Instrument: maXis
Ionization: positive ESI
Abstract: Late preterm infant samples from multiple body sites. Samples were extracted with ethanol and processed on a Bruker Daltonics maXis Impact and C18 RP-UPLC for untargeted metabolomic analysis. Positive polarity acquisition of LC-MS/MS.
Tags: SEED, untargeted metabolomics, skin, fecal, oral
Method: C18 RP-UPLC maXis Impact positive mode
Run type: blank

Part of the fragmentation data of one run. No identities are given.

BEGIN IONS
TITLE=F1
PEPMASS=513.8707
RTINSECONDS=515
99.082 100
157.124 99
194.935 99
359.782 88
END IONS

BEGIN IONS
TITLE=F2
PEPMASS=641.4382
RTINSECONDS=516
117.089 2
157.122 2
337.103 2
365.137 2
389.257 3
447.294 3
641.439 100
END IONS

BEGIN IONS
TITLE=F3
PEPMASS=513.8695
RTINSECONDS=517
495.318 100
END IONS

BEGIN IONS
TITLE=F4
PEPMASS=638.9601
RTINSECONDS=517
175.133 100
337.103 63
447.292 71
637.450 88
END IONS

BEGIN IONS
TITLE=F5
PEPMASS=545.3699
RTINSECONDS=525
99.082 2
157.120 4
233.077 1
337.106 7
494.004 1
545.369 100
END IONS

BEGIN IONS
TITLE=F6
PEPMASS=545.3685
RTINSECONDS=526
157.122 3
295.184 1
337.107 6
338.111 1
494.000 1
524.341 2
545.369 100
END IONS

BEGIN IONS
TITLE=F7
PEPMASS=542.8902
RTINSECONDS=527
115.077 46
117.090 66
157.124 100
337.104 73
524.347 42
END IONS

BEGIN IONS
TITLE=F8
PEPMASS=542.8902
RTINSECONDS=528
99.082 45
115.077 36
157.122 100
337.111 47
365.132 34
371.240 32
524.342 38
541.349 63
END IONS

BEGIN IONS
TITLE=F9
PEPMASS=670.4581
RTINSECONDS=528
117.090 2
337.105 2
338.107 2
447.290 2
670.459 100
END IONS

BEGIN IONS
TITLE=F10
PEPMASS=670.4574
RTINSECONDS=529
117.090 3
175.132 3
337.107 2
365.144 3
389.245 2
447.292 2
670.458 100
END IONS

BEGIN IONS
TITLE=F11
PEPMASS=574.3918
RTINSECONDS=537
99.081 2
157.124 3
257.027 2
337.106 7
338.104 2
365.137 3
553.365 2
572.025 1
574.388 100
END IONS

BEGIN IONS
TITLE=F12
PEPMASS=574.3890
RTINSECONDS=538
99.081 1
157.123 3
215.163 1
261.105 1
262.116 1
337.106 3
338.103 1
365.133 1
553.372 1
572.031 1
574.389 100
END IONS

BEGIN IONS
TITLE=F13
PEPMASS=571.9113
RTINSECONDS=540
99.079 21
157.121 100
215.166 19
217.099 19
337.101 34
365.132 30
553.370 49
569.441 34
END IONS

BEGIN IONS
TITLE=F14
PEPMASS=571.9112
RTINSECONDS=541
99.079 24
157.120 64
215.165 29
261.111 33
289.869 26
337.105 100
429.289 25
569.448 36
END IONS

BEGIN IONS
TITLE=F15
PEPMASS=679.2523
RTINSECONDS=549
337.104 45
338.106 11
365.136 100
366.140 21
END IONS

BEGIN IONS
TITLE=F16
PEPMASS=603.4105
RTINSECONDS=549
115.076 1
157.123 4
158.126 1
337.105 1
365.129 1
371.245 1
582.388 1
603.410 100
END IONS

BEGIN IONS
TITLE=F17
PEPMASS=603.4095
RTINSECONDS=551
99.077 1
157.121 3
215.162 1
337.101 1
365.134 1
371.237 1
429.288 1
582.388 1
583.396 1
603.410 100
END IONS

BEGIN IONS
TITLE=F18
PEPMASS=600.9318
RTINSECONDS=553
99.080 47
115.075 25
157.122 100
215.165 30
429.281 28
582.388 46
END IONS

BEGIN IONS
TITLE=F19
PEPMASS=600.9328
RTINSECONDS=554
99.080 52
149.058 54
157.121 100
215.171 38
337.111 53
365.138 64
END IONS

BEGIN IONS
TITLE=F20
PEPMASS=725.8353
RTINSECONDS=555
117.091 9
157.103 4
175.131 4
233.174 5
337.105 21
338.110 4
361.275 6
380.246 4
389.251 7
409.266 6
438.287 6
447.293 4
505.335 5
525.354 4
563.382 6
621.418 7
679.464 5
725.835 100
END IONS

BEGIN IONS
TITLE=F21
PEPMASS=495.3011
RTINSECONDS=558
492.552 2
495.300 100
END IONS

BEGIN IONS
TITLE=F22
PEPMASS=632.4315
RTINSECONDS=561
99.079 1
115.076 1
117.092 1
157.122 4
158.126 1
177.118 1
215.162 1
337.102 1
371.234 1
429.286 1
585.384 1
611.413 1
629.405 1
632.432 100
END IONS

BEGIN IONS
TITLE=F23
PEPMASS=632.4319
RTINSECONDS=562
99.082 1
157.122 4
177.116 1
215.166 1
337.102 1
371.246 1
429.279 1
611.407 1
632.431 100
END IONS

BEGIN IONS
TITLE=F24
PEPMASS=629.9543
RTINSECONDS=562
99.081 20
115.075 20
117.088 10
157.122 100
158.126 9
177.120 9
215.163 18
295.182 11
337.102 10
353.232 14
371.242 15
429.281 21
487.324 9
611.407 15
611.904 11
621.419 9
626.427 7
626.921 8
END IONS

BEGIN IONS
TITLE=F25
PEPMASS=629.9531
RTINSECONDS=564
99.081 23
115.073 10
157.122 100
158.128 11
175.133 10
215.162 21
295.189 7
337.101 11
353.232 6
371.244 14
487.329 6
611.409 8
627.420 6
627.485 8
END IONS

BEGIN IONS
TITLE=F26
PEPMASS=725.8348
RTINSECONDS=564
117.090 5
157.122 4
175.132 3
186.123 3
233.174 3
361.278 6
389.250 5
409.268 4
438.291 5
447.292 5
467.308 5
467.811 4
505.337 4
525.353 3
563.381 3
621.417 5
679.461 4
725.835 100
END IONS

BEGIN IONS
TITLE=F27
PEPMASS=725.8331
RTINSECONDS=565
117.092 5
175.132 3
233.174 3
313.193 3
351.226 4
361.272 8
380.244 5
389.250 5
409.266 6
438.290 7
447.293 5
467.311 6
496.333 4
505.331 5
563.375 4
621.424 3
679.463 5
725.834 100
END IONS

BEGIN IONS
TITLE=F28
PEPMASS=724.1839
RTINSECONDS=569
99.080 42
117.092 86
157.122 45
175.135 49
186.124 57
233.174 54
361.276 100
380.241 43
389.251 68
409.266 60
438.292 70
447.288 59
496.334 52
505.330 64
621.423 48
679.459 62
720.980 78
721.502 58
END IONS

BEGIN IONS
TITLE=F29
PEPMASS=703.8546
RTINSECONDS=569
87.047 12
99.081 12
108.086 8
115.075 17
117.090 48
137.106 7
157.122 18
173.115 5
175.132 27
184.074 50
233.173 16
337.108 11
365.135 100
366.136 8
END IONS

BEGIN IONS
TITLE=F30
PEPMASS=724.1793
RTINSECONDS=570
117.091 59
175.133 81
361.274 96
380.245 60
389.254 49
409.259 53
438.292 57
447.294 80
467.310 100
496.330 80
505.332 55
525.353 62
563.384 48
621.414 53
679.468 57
720.473 38
720.980 43
721.488 55
END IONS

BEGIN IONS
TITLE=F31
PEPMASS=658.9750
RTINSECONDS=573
81.031 15
99.081 40
157.122 100
175.130 14
177.119 16
206.141 14
215.160 18
282.283 16
300.289 16
337.104 32
353.231 12
365.134 17
371.237 18
429.281 13
638.607 21
640.410 12
655.454 19
655.955 17
END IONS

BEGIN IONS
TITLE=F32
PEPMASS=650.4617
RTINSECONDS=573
99.081 4
157.122 12
337.104 100
338.108 17
END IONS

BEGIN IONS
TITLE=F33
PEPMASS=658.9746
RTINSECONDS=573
99.080 24
115.075 16
117.092 11
157.123 100
177.118 10
206.141 12
215.161 16
233.174 11
273.207 9
282.279 14
331.247 12
337.105 19
371.239 21
429.279 18
638.594 10
639.621 15
640.427 23
655.443 12
END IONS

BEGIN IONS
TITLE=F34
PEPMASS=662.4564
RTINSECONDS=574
99.080 2
115.074 2
157.121 10
640.426 3
662.455 100
END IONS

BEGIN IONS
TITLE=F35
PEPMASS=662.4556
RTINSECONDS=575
115.074 2
157.122 9
215.164 2
337.103 2
429.281 3
640.429 2
640.934 2
660.955 3
662.455 100
END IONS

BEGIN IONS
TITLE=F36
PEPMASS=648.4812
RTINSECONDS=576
99.081 4
157.122 16
215.162 3
337.104 100
338.108 13
371.240 3
END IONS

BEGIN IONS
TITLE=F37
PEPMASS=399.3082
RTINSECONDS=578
115.963 16
133.974 5
149.985 4
379.314 4
396.454 5
399.309 100
END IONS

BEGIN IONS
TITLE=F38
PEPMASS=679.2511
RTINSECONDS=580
337.105 49
338.106 10
365.135 100
366.138 19
367.140 3
END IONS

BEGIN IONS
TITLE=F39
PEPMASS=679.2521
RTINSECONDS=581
337.105 51
338.108 9
365.136 100
366.140 19
367.144 4
END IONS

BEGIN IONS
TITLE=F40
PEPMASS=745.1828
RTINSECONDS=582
117.090 14
157.124 4
175.132 7
337.097 5
389.249 4
409.264 8
438.294 7
438.790 7
447.302 5
467.305 10
496.838 6
525.353 9
563.381 7
601.522 11
602.525 4
737.502 10
738.518 5
745.183 100
END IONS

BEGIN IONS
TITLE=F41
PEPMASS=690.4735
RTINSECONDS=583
99.081 2
117.090 1
157.122 6
158.125 1
175.133 1
177.119 2
206.140 2
215.166 1
337.103 2
429.286 1
690.474 100
END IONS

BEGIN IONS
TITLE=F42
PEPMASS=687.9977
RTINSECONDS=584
117.092 21
133.088 13
157.122 100
158.117 13
206.137 19
215.161 31
337.105 51
353.230 18
365.134 18
429.285 23
643.441 13
684.468 27
END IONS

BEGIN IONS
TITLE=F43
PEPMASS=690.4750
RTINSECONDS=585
99.081 2
115.076 1
117.090 1
157.122 5
158.123 1
190.903 1
206.138 1
215.163 2
273.205 1
295.187 1
337.106 1
353.228 1
371.244 1
411.268 1
429.280 1
669.453 1
690.473 100
END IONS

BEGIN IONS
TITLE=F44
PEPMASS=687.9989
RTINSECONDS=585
99.081 31
115.076 12
117.092 7
157.122 100
158.125 13
175.132 7
177.118 14
206.138 14
215.163 33
295.186 6
337.110 22
371.236 7
429.285 11
487.322 10
527.356 7
684.478 9
685.485 7
686.469 7
END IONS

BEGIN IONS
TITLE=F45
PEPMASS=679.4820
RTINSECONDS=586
99.081 8
115.076 4
117.092 5
157.121 26
177.119 3
215.165 5
337.105 44
338.108 8
353.230 3
365.136 100
366.139 24
367.139 4
371.240 5
429.284 4
END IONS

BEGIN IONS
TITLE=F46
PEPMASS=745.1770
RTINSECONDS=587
157.123 3
175.134 3
186.124 8
197.116 4
337.105 4
380.242 4
389.245 5
438.293 4
447.291 5
467.314 8
496.330 3
496.829 4
525.351 4
554.381 3
554.875 4
679.463 7
737.504 4
745.182 100
END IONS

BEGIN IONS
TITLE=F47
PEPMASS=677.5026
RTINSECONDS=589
99.081 4
157.122 15
337.104 44
338.108 8
365.135 100
366.139 20
END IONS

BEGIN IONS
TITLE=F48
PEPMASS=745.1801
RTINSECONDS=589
115.075 4
117.090 8
331.209 4
409.265 6
409.766 5
438.289 5
447.294 5
467.311 8
467.811 5
496.333 6
505.334 4
525.356 4
563.380 5
621.416 4
679.464 5
737.503 7
742.007 3
745.181 100
END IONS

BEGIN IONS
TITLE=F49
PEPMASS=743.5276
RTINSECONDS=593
117.090 24
175.133 16
380.243 17
409.264 21
438.289 29
438.788 17
447.291 38
467.313 22
467.813 25
496.325 37
525.353 23
554.374 17
554.876 16
621.422 26
679.458 21
737.507 16
741.506 100
742.012 78
END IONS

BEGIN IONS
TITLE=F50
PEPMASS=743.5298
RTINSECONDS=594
99.080 23
117.092 39
157.121 25
233.175 21
389.250 22
409.266 29
438.286 35
447.286 35
467.311 34
467.806 23
496.326 29
505.334 31
554.368 19
621.418 23
679.466 24
737.509 37
741.507 100
742.007 88
END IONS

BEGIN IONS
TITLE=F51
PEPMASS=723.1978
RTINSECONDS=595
87.045 10
99.079 5
108.085 12
115.075 14
117.091 19
175.132 14
233.173 8
337.102 4
719.496 61
719.996 100
720.497 60
720.999 29
721.496 8
END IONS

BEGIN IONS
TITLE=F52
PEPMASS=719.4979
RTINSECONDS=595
79.067 2
81.032 2
87.047 2
99.080 3
115.075 2
117.090 6
157.122 10
175.132 8
206.144 1
233.176 4
313.197 2
429.279 2
438.287 2
496.335 2
505.336 2
621.417 2
717.139 2
719.493 100
END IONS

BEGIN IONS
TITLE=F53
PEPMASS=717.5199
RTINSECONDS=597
87.045 18
97.066 13
99.080 44
115.077 25
117.090 34
157.123 100
175.133 32
177.116 15
215.165 21
233.174 15
235.166 14
273.204 21
295.185 14
371.236 18
389.251 14
487.317 17
545.375 12
563.387 20
END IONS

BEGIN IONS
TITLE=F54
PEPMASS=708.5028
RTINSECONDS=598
81.031 7
99.082 20
115.075 6
117.090 9
157.121 62
158.124 4
177.118 6
206.142 6
215.163 9
233.173 7
337.103 5
365.136 100
366.142 18
371.241 10
411.280 4
429.282 8
487.329 5
545.369 4
END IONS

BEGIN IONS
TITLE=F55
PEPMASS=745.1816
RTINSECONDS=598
117.091 5
157.122 3
175.130 3
186.124 3
233.176 3
389.250 4
409.269 7
409.770 3
438.288 5
438.787 3
447.290 6
467.308 4
467.808 3
496.333 4
505.332 4
525.351 6
737.510 4
745.183 100
END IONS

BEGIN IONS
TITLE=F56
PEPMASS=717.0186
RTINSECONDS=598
99.081 23
115.073 15
117.091 17
157.121 100
158.126 14
206.141 19
215.163 22
233.176 8
235.161 10
273.202 8
337.103 10
353.227 9
371.243 10
389.246 7
429.280 13
487.323 13
713.487 11
END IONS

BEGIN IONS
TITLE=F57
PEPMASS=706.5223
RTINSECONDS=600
99.082 13
101.094 3
115.075 6
117.090 5
157.122 31
158.125 4
175.132 5
184.072 4
215.165 8
337.105 4
353.228 3
365.137 100
366.138 17
367.140 3
371.241 6
429.284 6
469.310 3
END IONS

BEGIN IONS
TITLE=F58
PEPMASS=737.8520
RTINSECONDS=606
117.091 91
157.122 58
175.132 81
186.123 41
233.175 42
380.245 59
389.251 55
409.268 84
438.288 100
447.291 72
467.312 68
467.810 48
496.327 62
505.335 57
525.351 56
563.379 52
621.418 48
679.459 50
END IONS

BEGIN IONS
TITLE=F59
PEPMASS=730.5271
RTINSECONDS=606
87.045 32
99.081 26
108.086 100
115.075 41
117.091 98
137.107 52
157.122 54
166.127 56
175.133 71
195.148 27
233.174 54
291.215 22
389.251 32
447.295 37
505.332 36
563.374 22
621.417 25
679.461 24
END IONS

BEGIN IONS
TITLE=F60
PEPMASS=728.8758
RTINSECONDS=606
87.045 35
99.080 32
108.086 58
115.076 53
117.091 87
137.106 65
157.121 57
166.127 57
175.132 100
186.122 24
215.143 25
233.174 39
331.214 17
447.293 29
505.331 27
563.381 19
679.459 25
725.839 18
END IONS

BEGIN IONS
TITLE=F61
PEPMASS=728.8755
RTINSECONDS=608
87.046 35
99.081 40
108.086 97
115.076 39
117.091 100
137.108 42
157.103 18
157.122 46
166.127 37
175.132 94
186.123 23
195.148 32
233.174 52
447.291 25
505.334 28
563.376 25
621.416 19
679.459 24
END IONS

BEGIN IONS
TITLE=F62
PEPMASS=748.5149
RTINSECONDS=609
157.121 8
744.846 62
745.180 100
745.517 78
745.850 44
746.182 19
746.515 6
748.514 72
END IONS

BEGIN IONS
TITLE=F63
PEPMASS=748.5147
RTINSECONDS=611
157.121 7
744.847 60
745.183 100
745.515 73
745.849 38
746.181 17
746.522 6
748.515 61
END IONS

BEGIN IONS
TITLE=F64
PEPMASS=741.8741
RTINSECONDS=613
117.091 90
175.133 66
380.246 63
389.249 53
409.268 62
409.769 64
438.291 82
438.796 48
447.294 69
467.310 100
467.809 58
496.334 79
525.353 63
525.859 46
554.377 48
621.414 45
679.463 45
737.499 57
END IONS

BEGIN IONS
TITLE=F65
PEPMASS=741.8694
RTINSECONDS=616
117.091 72
380.246 74
380.747 46
389.250 45
409.268 64
438.287 84
438.789 57
447.293 80
467.307 72
467.810 69
496.331 100
496.833 75
505.334 66
525.348 82
563.377 56
621.422 49
679.458 44
737.508 67
END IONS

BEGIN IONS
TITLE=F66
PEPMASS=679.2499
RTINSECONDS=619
337.104 44
338.106 8
365.135 100
366.140 20
END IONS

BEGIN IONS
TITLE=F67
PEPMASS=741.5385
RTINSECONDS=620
117.092 80
380.245 52
389.247 81
409.267 94
438.291 89
438.791 90
447.297 93
467.309 93
467.810 55
496.330 100
496.832 65
505.334 61
525.353 87
525.854 52
554.371 53
563.376 62
621.419 50
679.461 53
END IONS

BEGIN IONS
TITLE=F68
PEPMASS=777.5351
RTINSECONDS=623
117.091 4
157.122 14
177.121 3
206.139 4
215.164 4
777.536 100
END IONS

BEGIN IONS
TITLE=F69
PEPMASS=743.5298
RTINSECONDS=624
87.045 48
117.092 100
157.121 53
175.132 60
233.170 47
380.243 48
389.252 56
409.268 69
438.290 95
447.297 73
467.308 96
467.817 71
496.332 84
505.339 53
525.355 64
563.381 53
679.466 79
737.509 52
END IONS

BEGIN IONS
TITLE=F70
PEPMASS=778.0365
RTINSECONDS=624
81.033 4
115.075 5
117.095 6
157.121 9
175.130 5
337.106 8
778.039 100
END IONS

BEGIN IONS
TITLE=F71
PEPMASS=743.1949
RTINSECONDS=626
87.043 50
117.090 85
175.132 99
186.118 50
351.227 44
380.239 44
389.255 86
409.267 44
409.768 44
438.290 80
438.788 50
447.292 70
467.310 100
467.814 50
496.328 82
525.855 55
679.465 56
737.517 48
END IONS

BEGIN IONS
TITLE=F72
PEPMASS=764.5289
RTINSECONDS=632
117.092 9
175.132 11
203.093 5
261.138 6
389.251 7
438.295 8
438.790 9
447.299 8
467.307 11
467.811 6
496.336 17
525.355 7
554.375 6
563.375 13
621.417 8
679.456 10
737.516 7
764.530 100
END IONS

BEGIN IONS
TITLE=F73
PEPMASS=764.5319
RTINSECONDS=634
99.081 5
117.090 5
175.134 7
186.122 9
371.241 6
380.245 5
389.251 5
409.274 7
438.291 6
467.307 13
496.332 13
525.348 10
563.373 6
583.396 6
621.415 5
641.947 5
737.500 9
764.529 100
END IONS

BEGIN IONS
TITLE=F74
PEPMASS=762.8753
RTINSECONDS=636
115.076 40
117.090 95
175.133 94
233.174 52
261.131 44
380.247 55
409.263 37
438.290 87
447.291 66
467.308 46
467.806 38
496.331 80
525.345 82
525.852 100
563.371 57
583.395 43
612.915 41
737.503 55
END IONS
